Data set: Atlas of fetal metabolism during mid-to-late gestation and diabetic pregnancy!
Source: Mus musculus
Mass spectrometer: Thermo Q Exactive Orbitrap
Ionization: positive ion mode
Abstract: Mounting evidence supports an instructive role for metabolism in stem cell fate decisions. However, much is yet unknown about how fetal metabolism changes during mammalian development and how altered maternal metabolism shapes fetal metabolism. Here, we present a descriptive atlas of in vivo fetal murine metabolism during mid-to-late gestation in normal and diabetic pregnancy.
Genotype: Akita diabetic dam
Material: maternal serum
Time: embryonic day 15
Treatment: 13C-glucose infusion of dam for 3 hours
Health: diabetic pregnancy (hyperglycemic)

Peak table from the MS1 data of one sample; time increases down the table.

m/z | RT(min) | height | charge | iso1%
212.130 | 13.18 | 3.5e4 | - | -
189.108 | 13.18 | 2.8e4 | - | -
322.909 | 13.18 | 2.1e4 | - | -
189.201 | 13.18 | 1.9e4 | - | -
318.938 | 13.18 | 1.6e4 | - | -
402.874 | 13.18 | 8.8e3 | - | -
161.128 | 13.18 | 8.6e3 | - | -
390.963 | 13.18 | 7.2e3 | - | -
81.017 | 13.18 | 5.1e3 | - | -
212.014 | 13.24 | 3.4e4 | - | -
380.893 | 13.24 | 7.7e3 | - | -
212.077 | 13.24 | 7.2e3 | - | -
126.053 | 13.24 | 5.5e3 | - | -
157.080 | 13.24 | 5.5e3 | - | -
112.076 | 13.24 | 5.3e3 | - | -
131.106 | 13.24 | 5.2e3 | - | -
396.915 | 13.30 | 2.3e4 | - | -
400.886 | 13.30 | 2.1e4 | - | -
257.149 | 13.30 | 1.5e4 | - | -
157.097 | 13.30 | 8.6e3 | - | -
153.091 | 13.30 | 7.6e3 | - | -
200.201 | 13.30 | 7.3e3 | - | -
246.921 | 13.30 | 6.3e3 | - | -
163.075 | 13.30 | 5.8e3 | - | -
399.890 | 13.30 | 5.7e3 | - | -
241.085 | 13.30 | 5.7e3 | - | -
171.053 | 13.30 | 5.7e3 | - | -
138.055 | 13.30 | 5.3e3 | - | -
193.988 | 13.30 | 4.8e3 | - | -
183.138 | 13.30 | 4.7e3 | - | -
215.016 | 13.36 | 9.2e4 | 1 | 15
313.982 | 13.36 | 2.3e4 | - | -
176.961 | 13.36 | 1.2e4 | - | -
230.990 | 13.36 | 1.1e4 | - | -
212.052 | 13.36 | 1.1e4 | - | -
395.918 | 13.36 | 5.4e3 | - | -
171.120 | 13.36 | 5.3e3 | - | -
197.153 | 13.36 | 5.2e3 | - | -
362.927 | 13.36 | 4.9e3 | - | -
198.943 | 13.42 | 1.3e4 | - | -
280.161 | 13.42 | 1.0e4 | - | -
170.117 | 13.48 | 1.3e4 | - | -
434.037 | 13.48 | 7.1e3 | - | -
416.027 | 13.48 | 6.8e3 | - | -
171.172 | 13.48 | 6.5e3 | - | -
312.986 | 13.48 | 5.9e3 | - | -
150.120 | 13.54 | 5.3e3 | - | -
151.086 | 13.54 | 4.8e3 | - | -
212.059 | 13.59 | 2.9e4 | - | -
142.938 | 13.59 | 4.3e3 | - | -
134.081 | 13.71 | 5.5e3 | - | -
294.024 | 13.71 | 4.6e3 | - | -
212.175 | 13.77 | 3.6e4 | - | -
212.118 | 13.77 | 9.3e3 | - | -
198.148 | 13.77 | 6.9e3 | - | -
300.201 | 13.77 | 5.6e3 | - | -
240.924 | 13.77 | 4.6e3 | - | -
226.097 | 13.77 | 4.4e3 | - | -
272.258 | 13.77 | 4.4e3 | - | -
257.932 | 13.83 | 3.0e5 | - | -
262.887 | 13.83 | 9.6e4 | - | -
274.958 | 13.83 | 9.5e4 | - | -
279.914 | 13.83 | 5.5e4 | - | -
284.869 | 13.83 | 5.2e4 | - | -
306.851 | 13.83 | 1.3e4 | - | -
469.019 | 13.83 | 1.0e4 | - | -
300.843 | 13.83 | 1.0e4 | - | -
278.861 | 13.83 | 7.9e3 | - | -
262.143 | 13.83 | 6.0e3 | - | -
104.099 | 13.83 | 5.7e3 | - | -
76.040 | 13.89 | 5.3e4 | - | -
434.891 | 13.89 | 3.3e4 | - | -
147.076 | 13.89 | 2.8e4 | - | -
417.864 | 13.89 | 1.5e4 | - | -
212.115 | 13.89 | 1.3e4 | - | -
325.896 | 13.89 | 1.2e4 | - | -
439.846 | 13.89 | 1.0e4 | - | -
342.201 | 13.89 | 1.0e4 | - | -
212.078 | 13.89 | 9.1e3 | - | -
212.070 | 13.89 | 7.9e3 | - | -
235.117 | 13.89 | 7.4e3 | - | -
473.974 | 13.89 | 7.4e3 | - | -
220.177 | 13.89 | 5.3e3 | - | -
91.054 | 13.89 | 4.6e3 | - | -
240.170 | 13.89 | 4.5e3 | - | -
331.172 | 13.89 | 4.4e3 | - | -
315.079 | 13.95 | 1.2e5 | 1 | 11
293.097 | 13.95 | 3.6e4 | - | -
315.157 | 13.95 | 2.7e4 | - | -
212.105 | 13.95 | 2.7e4 | - | -
141.113 | 13.95 | 1.4e4 | - | -
148.060 | 13.95 | 1.1e4 | - | -
244.190 | 13.95 | 1.0e4 | - | -
136.042 | 13.95 | 9.8e3 | - | -
173.081 | 13.95 | 8.0e3 | - | -
332.053 | 13.95 | 7.5e3 | - | -
104.043 | 13.95 | 7.3e3 | - | -
251.069 | 13.95 | 6.8e3 | - | -
125.038 | 13.95 | 5.9e3 | - | -
286.200 | 13.95 | 4.7e3 | - | -
215.102 | 13.95 | 4.5e3 | - | -
150.026 | 13.95 | 4.4e3 | - | -
337.898 | 14.00 | 2.0e5 | - | -
354.924 | 14.00 | 1.4e5 | - | -
359.880 | 14.00 | 6.0e4 | - | -
364.835 | 14.00 | 4.9e4 | - | -
117.066 | 14.00 | 7.2e3 | - | -
224.128 | 14.00 | 6.7e3 | - | -
239.148 | 14.00 | 5.4e3 | - | -
382.199 | 14.00 | 5.4e3 | - | -
129.127 | 14.00 | 5.4e3 | - | -
225.122 | 14.00 | 5.3e3 | - | -
264.158 | 14.00 | 5.2e3 | - | -
139.075 | 14.00 | 5.1e3 | - | -
204.159 | 14.00 | 4.9e3 | - | -
155.143 | 14.00 | 4.5e3 | - | -
174.149 | 14.00 | 4.5e3 | - | -
270.180 | 14.00 | 4.5e3 | - | -
342.853 | 14.06 | 5.7e4 | - | -
386.817 | 14.06 | 1.3e4 | - | -
212.109 | 14.06 | 1.2e4 | - | -
289.048 | 14.06 | 5.7e3 | - | -
135.080 | 14.06 | 5.4e3 | - | -
186.106 | 14.12 | 8.9e3 | - | -
202.107 | 14.12 | 6.6e3 | - | -
118.100 | 14.12 | 6.0e3 | - | -
104.082 | 14.12 | 5.8e3 | - | -
212.128 | 14.18 | 4.3e4 | - | -
212.084 | 14.18 | 3.4e4 | - | -
212.103 | 14.18 | 1.8e4 | - | -
203.006 | 14.18 | 1.4e4 | - | -
158.922 | 14.18 | 1.1e4 | - | -
196.080 | 14.18 | 1.1e4 | - | -
212.111 | 14.18 | 9.1e3 | - | -
201.972 | 14.18 | 7.3e3 | - | -
118.052 | 14.18 | 6.7e3 | - | -
218.138 | 14.18 | 6.6e3 | - | -
180.061 | 14.18 | 5.7e3 | - | -
197.153 | 14.18 | 5.4e3 | - | -
81.017 | 14.18 | 4.7e3 | - | -
271.226 | 14.18 | 4.3e3 | - | -
142.948 | 14.24 | 7.8e4 | - | -
212.012 | 14.24 | 4.1e4 | - | -
220.925 | 14.30 | 2.3e4 | - | -
212.179 | 14.30 | 1.7e4 | - | -
145.049 | 14.30 | 6.2e3 | - | -
215.157 | 14.30 | 5.1e3 | - | -
149.059 | 14.30 | 4.8e3 | - | -
258.979 | 14.30 | 4.6e3 | - | -
240.924 | 14.30 | 4.6e3 | - | -
179.027 | 14.36 | 5.2e3 | - | -
212.073 | 14.41 | 1.1e4 | - | -
125.096 | 14.41 | 5.0e3 | - | -
243.137 | 14.41 | 3.9e3 | - | -
123.040 | 14.48 | 4.4e4 | - | -
275.090 | 14.48 | 9.8e3 | - | -
274.175 | 14.48 | 6.4e3 | - | -
190.143 | 14.48 | 6.3e3 | - | -
161.128 | 14.48 | 5.5e3 | - | -
235.977 | 14.48 | 5.5e3 | - | -
111.081 | 14.48 | 5.4e3 | - | -
229.154 | 14.48 | 4.9e3 | - | -
212.125 | 14.53 | 2.4e4 | - | -
167.106 | 14.53 | 8.2e3 | - | -
150.076 | 14.53 | 7.3e3 | - | -
287.221 | 14.53 | 4.1e3 | - | -
122.006 | 14.59 | 2.4e4 | - | -
277.094 | 14.59 | 9.1e3 | - | -
150.026 | 14.59 | 5.5e3 | - | -
253.966 | 14.59 | 5.2e3 | - | -
164.066 | 14.65 | 6.0e4 | - | -
141.051 | 14.65 | 2.2e4 | - | -
163.032 | 14.65 | 9.6e3 | - | -
166.064 | 14.65 | 9.6e3 | - | -
298.959 | 14.65 | 6.2e3 | - | -
347.965 | 14.65 | 5.6e3 | - | -
177.993 | 14.65 | 5.4e3 | - | -
376.936 | 14.65 | 5.3e3 | - | -
225.123 | 14.65 | 5.0e3 | - | -
189.113 | 14.65 | 4.8e3 | - | -
195.977 | 14.65 | 4.5e3 | - | -
221.016 | 14.77 | 1.3e4 | - | -
242.999 | 14.77 | 5.9e3 | - | -
113.071 | 14.77 | 5.6e3 | - | -
104.099 | 14.77 | 5.4e3 | - | -
124.041 | 14.77 | 5.2e3 | - | -
220.177 | 14.77 | 5.1e3 | - | -
427.931 | 14.89 | 5.8e3 | - | -
240.170 | 14.89 | 4.2e3 | - | -
251.977 | 14.95 | 2.7e4 | - | -
216.047 | 14.95 | 1.1e4 | - | -
352.936 | 14.95 | 7.5e3 | - | -
352.920 | 14.95 | 7.3e3 | - | -
165.067 | 14.95 | 7.1e3 | - | -
541.041 | 14.95 | 5.8e3 | - | -
313.933 | 14.95 | 5.7e3 | - | -
232.117 | 14.95 | 4.8e3 | - | -
196.117 | 14.95 | 4.6e3 | - | -
122.081 | 15.00 | 4.5e4 | - | -
346.981 | 15.00 | 3.8e4 | 1 | 18
212.086 | 15.00 | 3.2e4 | - | -
355.944 | 15.00 | 6.7e3 | - | -
308.999 | 15.00 | 6.3e3 | - | -
414.875 | 15.00 | 6.2e3 | - | -
171.088 | 15.00 | 6.1e3 | - | -
118.073 | 15.00 | 5.9e3 | - | -
104.059 | 15.00 | 5.1e3 | - | -
193.143 | 15.00 | 4.3e3 | - | -
257.967 | 15.07 | 9.7e3 | - | -
275.977 | 15.07 | 8.7e3 | - | -
331.943 | 15.07 | 8.0e3 | - | -
201.112 | 15.07 | 7.2e3 | - | -
126.055 | 15.07 | 7.1e3 | - | -
437.923 | 15.07 | 4.9e3 | - | -
403.936 | 15.07 | 4.3e3 | - | -
197.016 | 15.13 | 7.2e4 | - | -
261.120 | 15.13 | 4.0e4 | 1 | 11
198.000 | 15.13 | 3.5e4 | - | -
370.981 | 15.13 | 2.3e4 | - | -
432.886 | 15.13 | 1.2e4 | - | -
212.108 | 15.13 | 1.1e4 | - | -
256.983 | 15.13 | 1.1e4 | - | -
280.983 | 15.13 | 1.0e4 | - | -
352.970 | 15.13 | 7.8e3 | - | -
223.979 | 15.13 | 6.0e3 | - | -
334.960 | 15.13 | 6.0e3 | - | -
377.924 | 15.13 | 5.8e3 | - | -
165.113 | 15.13 | 5.4e3 | - | -
180.002 | 15.13 | 5.4e3 | - | -
278.210 | 15.13 | 4.8e3 | - | -
110.060 | 15.13 | 4.0e3 | - | -
274.993 | 15.18 | 3.4e4 | - | -
212.130 | 15.18 | 3.0e4 | - | -
120.024 | 15.18 | 1.2e4 | - | -
313.954 | 15.18 | 7.9e3 | - | -
212.111 | 15.18 | 7.3e3 | - | -
102.013 | 15.18 | 6.2e3 | - | -
118.050 | 15.18 | 6.1e3 | - | -
274.930 | 15.18 | 5.9e3 | - | -
198.123 | 15.18 | 5.3e3 | - | -
200.164 | 15.18 | 5.1e3 | - | -
183.137 | 15.18 | 5.1e3 | - | -
373.944 | 15.24 | 1.7e4 | - | -
277.957 | 15.24 | 1.4e4 | - | -
294.024 | 15.24 | 7.8e3 | - | -
194.098 | 15.24 | 7.1e3 | - | -
199.980 | 15.24 | 6.7e3 | - | -
274.273 | 15.24 | 5.2e3 | - | -
104.082 | 15.24 | 4.9e3 | - | -
209.068 | 15.30 | 4.9e4 | - | -
351.936 | 15.30 | 4.6e4 | - | -
378.899 | 15.30 | 2.8e4 | - | -
212.105 | 15.30 | 2.3e4 | - | -
233.967 | 15.30 | 1.9e4 | - | -
174.001 | 15.30 | 1.8e4 | - | -
269.004 | 15.30 | 1.4e4 | - | -
162.070 | 15.30 | 1.1e4 | - | -
212.115 | 15.30 | 1.1e4 | - | -
545.997 | 15.30 | 8.7e3 | - | -
240.047 | 15.30 | 8.6e3 | - | -
163.075 | 15.30 | 5.4e3 | - | -
204.159 | 15.30 | 5.0e3 | - | -
189.113 | 15.30 | 4.8e3 | - | -
189.123 | 15.30 | 4.6e3 | - | -
375.936 | 15.36 | 3.2e4 | - | -
218.936 | 15.36 | 6.4e3 | - | -
195.977 | 15.36 | 5.2e3 | - | -
180.101 | 15.36 | 4.9e3 | - | -
316.990 | 15.36 | 4.6e3 | - | -
143.039 | 15.42 | 1.3e5 | 1 | 5
250.993 | 15.42 | 3.6e4 | - | -
212.013 | 15.42 | 3.6e4 | - | -
257.152 | 15.42 | 2.4e4 | - | -
311.944 | 15.42 | 1.3e4 | - | -
284.196 | 15.42 | 1.2e4 | - | -
212.137 | 15.42 | 9.4e3 | - | -
274.056 | 15.42 | 9.3e3 | - | -
155.990 | 15.42 | 6.7e3 | - | -
390.876 | 15.42 | 6.4e3 | - | -
331.001 | 15.42 | 5.5e3 | - | -
264.158 | 15.42 | 5.0e3 | - | -
127.112 | 15.42 | 4.8e3 | - | -
226.097 | 15.42 | 4.7e3 | - | -
151.086 | 15.42 | 4.6e3 | - | -
234.076 | 15.48 | 3.6e5 | - | -
193.094 | 15.48 | 8.6e4 | - | -
297.959 | 15.48 | 4.1e4 | - | -
203.052 | 15.48 | 2.9e4 | - | -
452.879 | 15.48 | 1.8e4 | - | -
173.017 | 15.48 | 1.5e4 | - | -
454.868 | 15.48 | 1.1e4 | - | -
223.954 | 15.48 | 8.1e3 | - | -
538.837 | 15.48 | 6.6e3 | - | -
434.865 | 15.48 | 6.1e3 | - | -
335.156 | 15.48 | 6.0e3 | - | -
118.120 | 15.48 | 5.7e3 | - | -
169.085 | 15.48 | 5.6e3 | - | -
216.159 | 15.48 | 4.9e3 | - | -
202.068 | 15.53 | 5.7e4 | 1 | 14
273.959 | 15.53 | 5.4e4 | - | -
374.902 | 15.53 | 3.4e4 | 1 | 16
274.943 | 15.53 | 2.0e4 | - | -
212.057 | 15.53 | 1.6e4 | - | -
215.076 | 15.53 | 8.4e3 | - | -
354.035 | 15.53 | 7.8e3 | - | -
156.002 | 15.53 | 6.6e3 | - | -
437.897 | 15.53 | 6.4e3 | - | -
289.933 | 15.53 | 4.6e3 | - | -
243.094 | 15.53 | 4.5e3 | - | -
299.956 | 15.53 | 4.2e3 | - | -
418.892 | 15.59 | 3.1e4 | 1 | 20
476.851 | 15.59 | 6.9e3 | - | -
199.996 | 15.59 | 6.8e3 | - | -
95.061 | 15.59 | 5.6e3 | - | -
216.123 | 15.59 | 4.9e3 | - | -
462.881 | 15.59 | 4.6e3 | - | -
158.165 | 15.65 | 8.5e3 | - | -
142.938 | 15.65 | 5.0e3 | - | -
250.050 | 15.71 | 8.1e4 | 1 | 7
212.062 | 15.71 | 3.4e4 | - | -
126.052 | 15.71 | 2.2e4 | - | -
212.123 | 15.71 | 1.2e4 | - | -
242.906 | 15.71 | 8.7e3 | - | -
208.089 | 15.71 | 7.6e3 | - | -
140.959 | 15.71 | 7.5e3 | - | -
222.946 | 15.71 | 7.1e3 | - | -
111.117 | 15.71 | 4.9e3 | - | -
110.060 | 15.71 | 4.8e3 | - | -
300.922 | 15.77 | 1.2e4 | - | -
536.861 | 15.77 | 8.3e3 | - | -
222.920 | 15.77 | 6.2e3 | - | -
262.906 | 15.77 | 4.9e3 | - | -
195.982 | 15.83 | 2.8e4 | - | -
438.839 | 15.83 | 1.1e4 | - | -
196.966 | 15.83 | 1.1e4 | - | -
384.904 | 15.83 | 1.1e4 | - | -
142.026 | 15.83 | 1.1e4 | - | -
218.042 | 15.83 | 1.0e4 | - | -
178.968 | 15.83 | 8.9e3 | - | -
458.884 | 15.83 | 8.7e3 | - | -
240.918 | 15.83 | 6.0e3 | - | -
522.822 | 15.83 | 5.6e3 | - | -
111.081 | 15.83 | 4.6e3 | - | -
177.086 | 15.83 | 4.2e3 | - | -
120.972 | 15.89 | 2.9e4 | - | -
212.058 | 15.89 | 2.3e4 | - | -
440.874 | 15.89 | 8.1e3 | - | -
188.027 | 15.89 | 6.9e3 | - | -
219.982 | 15.95 | 3.6e4 | - | -
296.925 | 15.95 | 3.4e4 | - | -
257.152 | 15.95 | 1.4e4 | - | -
378.873 | 15.95 | 1.2e4 | - | -
180.904 | 15.95 | 1.1e4 | - | -
219.026 | 15.95 | 6.8e3 | - | -
252.048 | 15.95 | 6.3e3 | - | -
160.901 | 15.95 | 6.2e3 | - | -
246.922 | 15.95 | 5.2e3 | - | -
400.855 | 15.95 | 5.0e3 | - | -
119.040 | 16.01 | 7.1e4 | - | -
164.930 | 16.01 | 7.0e4 | - | -
340.915 | 16.01 | 2.5e4 | - | -
406.886 | 16.01 | 2.1e4 | - | -
422.863 | 16.01 | 1.6e4 | - | -
146.925 | 16.01 | 9.6e3 | - | -
462.856 | 16.01 | 8.9e3 | - | -
202.918 | 16.01 | 8.8e3 | - | -
252.024 | 16.01 | 4.5e3 | - | -
144.927 | 16.07 | 1.3e5 | - | -
186.944 | 16.07 | 5.5e4 | 1 | 11
184.920 | 16.07 | 5.2e4 | - | -
218.948 | 16.07 | 3.3e4 | - | -
362.896 | 16.07 | 2.3e4 | - | -
159.995 | 16.07 | 1.3e4 | - | -
262.937 | 16.07 | 1.2e4 | - | -
340.040 | 16.07 | 1.2e4 | - | -
524.856 | 16.07 | 1.2e4 | - | -
306.927 | 16.07 | 1.0e4 | - | -
266.914 | 16.07 | 7.9e3 | - | -
424.022 | 16.07 | 7.4e3 | - | -
212.135 | 16.07 | 7.1e3 | - | -
258.979 | 16.07 | 6.8e3 | - | -
225.966 | 16.07 | 6.1e3 | - | -
608.838 | 16.07 | 6.0e3 | - | -
226.936 | 16.12 | 4.1e4 | - | -
250.891 | 16.12 | 3.1e4 | - | -
186.911 | 16.12 | 3.1e4 | - | -
212.175 | 16.12 | 2.7e4 | - | -
204.922 | 16.12 | 1.3e4 | - | -
284.919 | 16.12 | 1.1e4 | - | -
328.909 | 16.12 | 1.1e4 | - | -
528.827 | 16.12 | 1.1e4 | - | -
384.878 | 16.12 | 8.3e3 | - | -
490.868 | 16.12 | 7.2e3 | - | -
248.911 | 16.12 | 7.0e3 | - | -
310.911 | 16.12 | 6.8e3 | - | -
164.920 | 16.12 | 6.6e3 | - | -
228.933 | 16.12 | 6.3e3 | - | -
292.907 | 16.18 | 3.1e4 | - | -
226.904 | 16.18 | 3.1e4 | - | -
358.879 | 16.18 | 2.2e4 | - | -
